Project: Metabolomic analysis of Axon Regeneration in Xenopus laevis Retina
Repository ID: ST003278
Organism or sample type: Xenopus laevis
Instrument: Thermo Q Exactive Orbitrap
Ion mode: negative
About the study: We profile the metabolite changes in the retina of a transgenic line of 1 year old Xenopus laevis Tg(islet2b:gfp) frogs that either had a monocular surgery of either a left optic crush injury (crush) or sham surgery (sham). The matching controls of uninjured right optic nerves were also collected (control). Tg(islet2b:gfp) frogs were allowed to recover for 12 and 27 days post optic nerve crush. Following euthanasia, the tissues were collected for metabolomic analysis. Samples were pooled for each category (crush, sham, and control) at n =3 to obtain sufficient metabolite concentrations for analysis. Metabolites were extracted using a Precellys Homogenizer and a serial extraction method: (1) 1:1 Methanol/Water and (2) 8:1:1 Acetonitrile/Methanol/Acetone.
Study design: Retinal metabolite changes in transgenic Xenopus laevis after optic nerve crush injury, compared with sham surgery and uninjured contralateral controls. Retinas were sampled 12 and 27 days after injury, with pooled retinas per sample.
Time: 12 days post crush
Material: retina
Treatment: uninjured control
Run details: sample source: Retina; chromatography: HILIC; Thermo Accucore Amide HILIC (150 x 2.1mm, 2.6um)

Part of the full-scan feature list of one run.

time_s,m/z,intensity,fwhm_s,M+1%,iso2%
92,196.946,9.2e3,12,-,-
92,177.844,9.1e3,5,-,-
92,199.799,9.0e3,5,-,-
92,265.951,8.0e3,10,-,-
92,195.818,7.3e3,4,-,-
92,179.841,7.3e3,9,-,-
92,247.853,6.7e3,5,-,-
92,192.928,5.8e3,9,-,-
92,173.084,5.6e3,13,-,-
92,245.752,5.4e3,4,-,-
92,238.931,5.2e3,10,-,-
92,258.916,5.1e3,9,-,-
92,117.018,5.0e3,10,-,-
92,235.077,4.7e3,10,-,-
92,208.837,4.6e3,18,-,-
92,145.941,4.0e3,6,-,-
92,400.910,3.9e3,9,-,-
92,214.953,3.9e3,10,-,-
92,136.909,3.8e3,9,-,-
92,104.953,3.7e3,15,-,-
92,177.012,3.5e3,18,-,-
92,194.924,3.1e3,8,-,-
92,135.920,3.1e3,8,-,-
92,282.841,3.0e3,9,-,-
93,421.227,5.7e4,14,25,-
93,164.835,4.3e4,4,-,-
93,209.833,4.1e4,5,-,-
93,248.960,3.2e4,4,-,-
93,218.817,2.8e4,4,-,-
93,220.814,2.8e4,4,-,-
93,255.822,2.4e4,5,-,-
93,119.946,2.0e4,4,-,-
93,232.858,1.7e4,4,-,-
93,195.806,1.6e4,5,-,-
93,206.921,1.3e4,12,-,-
93,142.896,1.1e4,5,-,-
93,203.844,1.1e4,10,-,-
93,178.833,1.0e4,12,-,-
93,235.926,9.6e3,4,-,-
93,259.816,9.1e3,5,-,-
93,259.878,8.6e3,12,-,-
93,121.943,8.1e3,10,-,-
93,161.849,7.5e3,10,-,-
93,215.868,7.5e3,4,-,-
93,172.867,7.5e3,5,-,-
93,111.019,7.3e3,4,-,-
93,264.935,7.2e3,4,-,-
93,311.169,6.6e3,4,-,-
93,124.890,6.4e3,12,-,-
93,110.975,6.2e3,4,-,-
93,157.862,6.1e3,10,-,-
93,163.846,6.0e3,12,-,-
93,184.902,5.9e3,6,-,-
93,242.887,5.4e3,12,-,-
93,275.906,5.3e3,13,-,-
93,163.839,4.8e3,9,-,-
93,159.859,4.5e3,9,-,-
93,278.134,4.1e3,6,-,-
93,211.830,3.8e3,10,-,-
93,217.865,3.7e3,15,-,-
93,297.153,3.2e3,15,-,-
93,245.836,3.1e3,9,-,-
93,87.708,3.1e3,13,-,-
93,231.071,2.9e3,10,-,-
95,162.981,2.1e4,16,-,-
97,191.854,3.0e4,5,-,-
97,164.835,2.2e4,6,-,-
100,82.971,2.1e4,6,-,-
101,186.001,5.9e4,4,-,-
101,129.975,5.7e4,4,-,-
101,207.918,5.1e4,4,-,-
101,138.859,5.0e4,4,-,-
101,114.016,3.9e4,4,-,-
101,195.905,3.8e4,4,-,-
101,242.899,3.5e4,4,-,-
101,213.916,3.5e4,4,-,-
101,168.886,3.2e4,4,-,-
101,213.883,3.1e4,4,-,-
101,141.867,2.9e4,4,-,-
101,188.894,2.8e4,4,-,-
101,159.878,2.5e4,4,-,-
101,180.899,2.5e4,4,-,-
101,247.892,2.4e4,4,-,-
101,122.893,2.1e4,4,-,-
101,242.896,2.0e4,4,-,-
101,143.864,2.0e4,4,-,-
101,159.886,1.9e4,4,-,-
101,146.938,1.9e4,4,-,-
101,119.946,1.9e4,4,-,-
101,124.983,1.8e4,4,-,-
101,215.877,1.6e4,4,-,-
101,161.875,1.6e4,4,-,-
101,199.886,1.3e4,4,-,-
101,162.939,1.2e4,4,-,-
101,170.883,1.1e4,4,-,-
101,232.858,1.1e4,4,-,-
101,259.816,9.8e3,4,-,-
101,149.912,9.6e3,4,-,-
101,223.912,8.7e3,5,-,-
101,182.896,8.6e3,5,-,-
101,192.928,8.4e3,5,-,-
101,226.909,8.4e3,5,-,-
101,209.949,8.2e3,5,-,-
101,237.886,8.1e3,6,-,-
101,199.799,7.9e3,6,-,-
101,255.770,7.9e3,4,-,-
101,210.867,7.7e3,4,-,-
101,292.896,7.5e3,4,-,-
101,234.855,7.4e3,4,-,-
101,196.892,6.5e3,5,-,-
101,111.019,6.5e3,6,-,-
101,172.091,6.4e3,15,-,-
101,103.919,6.0e3,5,-,-
101,258.916,5.9e3,5,-,-
101,226.978,5.2e3,4,-,-
101,281.126,5.2e3,5,-,-
101,217.874,5.0e3,5,-,-
101,124.890,4.9e3,4,-,-
101,210.884,4.8e3,5,-,-
101,315.734,4.7e3,7,-,-
101,117.018,4.4e3,4,-,-
101,259.878,4.1e3,4,-,-
101,249.892,4.0e3,3,-,-
101,595.325,3.1e3,7,-,-
101,395.140,3.1e3,13,-,-
101,288.087,3.0e3,8,-,-
102,179.862,3.6e3,37,-,-
102,87.712,3.3e3,7,-,-
109,196.811,5.9e4,8,-,-
109,224.803,1.4e4,7,-,-
109,195.905,1.1e4,7,-,-
109,214.892,5.2e3,5,-,-
110,180.972,5.3e4,7,-,-
110,209.833,4.9e4,7,-,-
110,137.008,4.7e4,4,-,-
110,128.959,3.7e4,3,-,-
110,213.883,3.0e4,6,21,-
110,141.867,2.3e4,5,-,-
110,142.896,2.3e4,5,-,-
110,216.884,1.8e4,8,-,-
110,188.894,1.7e4,7,-,-
110,118.013,1.5e4,7,-,-
110,197.963,1.4e4,6,-,-
110,316.948,1.3e4,6,-,-
110,230.766,1.1e4,13,-,-
110,325.184,1.0e4,6,-,-
110,196.946,9.9e3,6,-,-
110,199.799,9.0e3,18,-,-
110,203.844,8.6e3,7,-,-
110,232.858,8.3e3,6,-,-
110,163.846,8.0e3,6,-,-
110,189.865,7.7e3,10,-,-
110,89.023,7.6e3,7,-,-
110,209.949,7.6e3,7,-,-
110,384.936,7.0e3,18,-,-
110,179.841,6.9e3,6,-,-
110,111.019,6.8e3,7,-,-
110,265.951,6.6e3,8,-,-
110,215.868,6.3e3,14,-,-
110,104.953,6.0e3,16,-,-
110,231.943,5.5e3,5,-,-
110,292.896,5.1e3,13,-,-
110,372.130,4.9e3,8,-,-
110,288.088,4.2e3,13,-,-
110,281.126,4.2e3,7,-,-
110,159.859,4.0e3,14,-,-
110,124.890,3.5e3,7,-,-
110,171.831,3.0e3,10,-,-
111,144.991,2.1e4,20,-,-
111,177.865,7.5e3,23,-,-
112,168.886,2.1e4,6,-,-
112,206.921,1.3e4,6,-,-
112,186.864,1.3e4,7,-,-
112,232.763,1.1e4,13,-,-
112,248.802,1.1e4,18,-,-
112,182.896,1.0e4,6,-,-
112,594.322,1.0e4,27,-,-
112,136.909,8.5e3,6,-,-
112,179.902,7.5e3,6,-,-
112,170.883,6.6e3,7,-,-
112,167.836,6.2e3,25,-,-
112,126.880,6.2e3,6,-,-
112,169.833,5.8e3,31,-,-
112,223.912,5.7e3,17,-,-
112,210.867,5.6e3,14,-,-
112,145.941,5.3e3,6,-,-
112,234.856,5.3e3,7,-,-
112,163.928,5.2e3,8,-,-
112,184.902,4.7e3,9,-,-
112,253.827,3.2e3,13,-,-
112,529.643,3.0e3,7,-,-
112,222.804,2.9e3,32,-,-
113,82.971,5.7e4,9,-,-
113,186.897,5.6e4,6,-,-
113,257.819,5.3e4,4,-,-
113,220.814,5.3e4,7,-,-
113,218.817,5.2e4,7,-,-
113,255.822,5.0e4,7,-,-
113,207.918,4.5e4,7,-,-
113,159.869,4.3e4,7,-,-
113,224.908,3.8e4,7,-,-
113,178.880,3.4e4,8,-,-
113,159.878,3.1e4,7,-,-
113,119.946,2.7e4,7,-,-
113,246.805,2.7e4,19,-,-
113,249.099,2.4e4,7,-,-
113,305.963,2.2e4,7,-,-
113,146.938,2.2e4,7,-,-
113,143.864,2.0e4,7,-,-
113,263.115,1.9e4,7,16,-
113,161.875,1.8e4,7,-,-
113,259.816,1.7e4,7,-,-
113,102.956,1.7e4,7,-,-
113,124.983,1.6e4,7,-,-
113,180.878,1.5e4,8,-,-
113,236.081,1.5e4,7,-,-
113,199.886,1.4e4,7,-,-
113,222.811,1.4e4,8,-,-
113,122.893,1.3e4,7,-,-
113,161.842,1.1e4,7,-,-
113,215.877,9.4e3,7,-,-
113,234.761,9.3e3,8,-,-
113,172.083,9.0e3,7,-,-
113,172.091,8.9e3,9,-,-
113,161.849,8.9e3,12,-,-
113,145.949,8.8e3,8,-,-
113,196.892,8.6e3,8,-,-
113,258.916,8.3e3,8,-,-
113,228.994,8.2e3,7,-,-
113,152.925,8.0e3,7,-,-
113,188.933,7.2e3,7,-,-
113,352.073,6.8e3,5,-,-
113,175.980,6.6e3,7,-,-
113,127.896,6.5e3,10,-,-
113,117.018,6.4e3,7,-,-
113,108.934,6.4e3,7,-,-
113,177.844,6.3e3,8,-,-
113,135.075,5.9e3,5,-,-
113,181.837,5.7e3,8,-,-
113,161.884,5.0e3,14,-,-
113,228.798,4.2e3,9,-,-
113,174.864,4.1e3,9,-,-
113,110.933,4.0e3,8,-,-
113,180.876,3.7e3,8,-,-
113,217.865,3.6e3,7,-,-
113,387.026,3.2e3,16,-,-
113,286.741,3.2e3,21,-,-
113,133.991,2.9e3,19,-,-
113,219.855,2.8e3,12,-,-
115,331.655,6.9e3,5,-,-
115,90.993,3.2e3,8,-,-
116,158.870,3.9e3,28,-,-
117,227.794,3.6e4,18,-,-
117,244.807,2.9e4,19,-,-
117,298.943,1.5e4,21,-,-
117,312.731,1.3e4,12,24,61
117,102.956,1.1e4,3,-,-
117,310.733,6.9e3,18,-,-
117,229.791,5.7e3,26,-,-
117,199.811,5.7e3,8,-,-
118,159.869,5.8e4,4,-,-
118,212.884,5.8e4,4,-,-
118,257.819,5.5e4,4,-,-
118,186.897,4.9e4,4,-,-
118,180.899,4.7e4,4,-,-
118,128.958,4.2e4,4,-,-
118,207.918,4.0e4,4,-,-
118,68.994,4.0e4,8,-,-
118,386.075,3.7e4,14,-,-
118,186.103,3.6e4,9,-,-
118,146.938,3.5e4,4,-,-
118,159.878,3.4e4,4,-,-
118,141.867,3.4e4,4,-,-
118,142.896,3.4e4,9,-,-
118,248.960,3.4e4,4,-,-
118,114.016,2.9e4,4,-,-
118,119.946,2.8e4,4,-,-
118,170.870,2.8e4,4,-,-
118,135.970,2.4e4,6,-,-
118,197.812,2.2e4,6,-,-
118,182.810,2.2e4,4,-,-
118,336.078,2.1e4,4,-,-
118,143.864,1.9e4,4,-,-
118,314.112,1.9e4,4,-,-
118,105.959,1.9e4,14,-,-
118,172.867,1.8e4,4,-,-
118,178.977,1.8e4,14,-,-
118,213.883,1.8e4,5,-,-
118,201.821,1.7e4,4,-,-
118,161.875,1.7e4,5,-,-
118,112.982,1.6e4,19,-,-
118,188.894,1.5e4,5,-,-
118,168.886,1.4e4,4,-,-
118,197.963,1.4e4,5,-,-
118,166.832,1.4e4,4,-,-
118,316.948,1.3e4,4,-,-
118,418.081,1.3e4,10,-,-
118,182.896,1.3e4,5,-,-
118,114.989,1.2e4,14,-,-
118,204.791,1.1e4,4,-,-
118,124.983,1.1e4,5,-,-
118,186.863,1.1e4,5,-,-
118,121.943,1.0e4,6,-,-
118,145.949,1.0e4,5,-,-
118,195.804,9.8e3,4,-,-
118,199.886,9.7e3,6,-,-
118,408.179,9.6e3,5,-,-
118,309.958,9.3e3,5,-,-
118,122.893,9.2e3,5,-,-
118,210.883,9.1e3,4,-,-
118,196.946,8.6e3,5,-,-
118,170.943,7.8e3,17,-,-
118,264.935,7.7e3,5,-,-
118,311.169,7.6e3,8,-,-
118,159.993,7.6e3,18,-,-
118,112.982,7.4e3,14,-,-
118,265.877,7.4e3,7,-,-
118,339.200,7.3e3,4,-,-
118,225.897,7.2e3,5,-,-
118,156.056,7.1e3,5,-,-
118,253.773,6.9e3,13,-,-
118,238.932,6.7e3,14,-,-
118,163.846,6.7e3,5,-,-
118,231.071,6.5e3,4,-,-
118,332.922,6.4e3,7,-,-
118,171.870,6.4e3,6,-,-
118,368.084,6.3e3,10,-,-
118,250.112,6.2e3,12,-,-
118,172.082,6.0e3,4,-,-
118,441.681,5.6e3,10,-,-
118,452.923,5.2e3,5,-,-
118,203.819,5.1e3,5,-,-
118,237.090,5.1e3,15,-,-
118,154.923,5.1e3,5,-,-
118,265.851,5.0e3,9,-,-
118,432.097,5.0e3,10,-,-
118,248.887,4.9e3,4,-,-
118,518.074,4.8e3,4,-,-
118,157.862,4.6e3,9,-,-
118,236.096,4.5e3,14,-,-
118,135.920,4.3e3,16,-,-
118,275.824,4.3e3,18,-,-
118,216.821,4.2e3,6,-,-
118,182.988,4.2e3,5,-,-
118,423.222,4.0e3,17,-,-
118,211.830,3.9e3,12,-,-
118,87.717,3.7e3,6,-,-
118,256.822,3.6e3,18,-,-
118,306.967,3.5e3,14,-,-
118,172.940,3.1e3,16,-,-
118,148.906,2.9e3,16,-,-
119,194.988,2.0e4,62,-,-
120,231.829,3.0e3,20,-,-
122,121.912,5.0e3,22,-,-
123,196.811,5.9e4,5,12,-
123,206.789,5.8e4,4,-,-
123,201.821,5.7e4,5,-,-
123,129.975,5.5e4,4,-,-
123,204.791,5.0e4,5,-,-
123,199.823,5.0e4,5,-,-
123,180.899,4.8e4,4,-,-
123,123.901,4.7e4,12,-,-
123,255.822,4.7e4,4,-,-
123,164.004,4.1e4,19,-,-
123,208.786,3.7e4,4,-,-
123,189.931,3.7e4,4,-,-
123,148.006,3.6e4,5,-,-
123,170.870,3.6e4,4,-,-
123,126.921,3.5e4,5,-,-
123,124.923,3.5e4,5,-,-
123,226.761,3.4e4,5,-,-
123,258.829,3.4e4,4,-,-
123,191.000,3.3e4,10,-,-
123,207.918,3.2e4,4,-,-
123,197.889,3.1e4,4,-,-
123,235.805,3.0e4,4,-,-
123,260.827,2.9e4,4,-,-
123,146.938,2.9e4,3,-,-
123,237.765,2.6e4,13,-,-
123,235.926,2.6e4,4,-,-
123,159.878,2.6e4,4,-,-
123,277.131,2.5e4,19,21,-
123,172.867,2.5e4,4,-,-
123,102.956,2.4e4,4,-,-
123,328.128,2.3e4,19,15,-
123,78.918,2.1e4,5,-,-
123,138.005,2.0e4,20,-,-
123,119.946,1.9e4,4,-,-
123,125.899,1.9e4,12,-,-
123,307.961,1.9e4,5,-,-
123,197.813,1.9e4,5,-,-
123,259.816,1.9e4,4,-,-
123,182.896,1.9e4,4,-,-
123,300.097,1.8e4,5,-,-
123,105.959,1.7e4,10,-,-
123,268.777,1.6e4,5,-,-
123,173.084,1.5e4,5,-,-
123,144.894,1.5e4,12,-,-
123,206.012,1.5e4,12,-,-
123,231.931,1.5e4,3,-,-
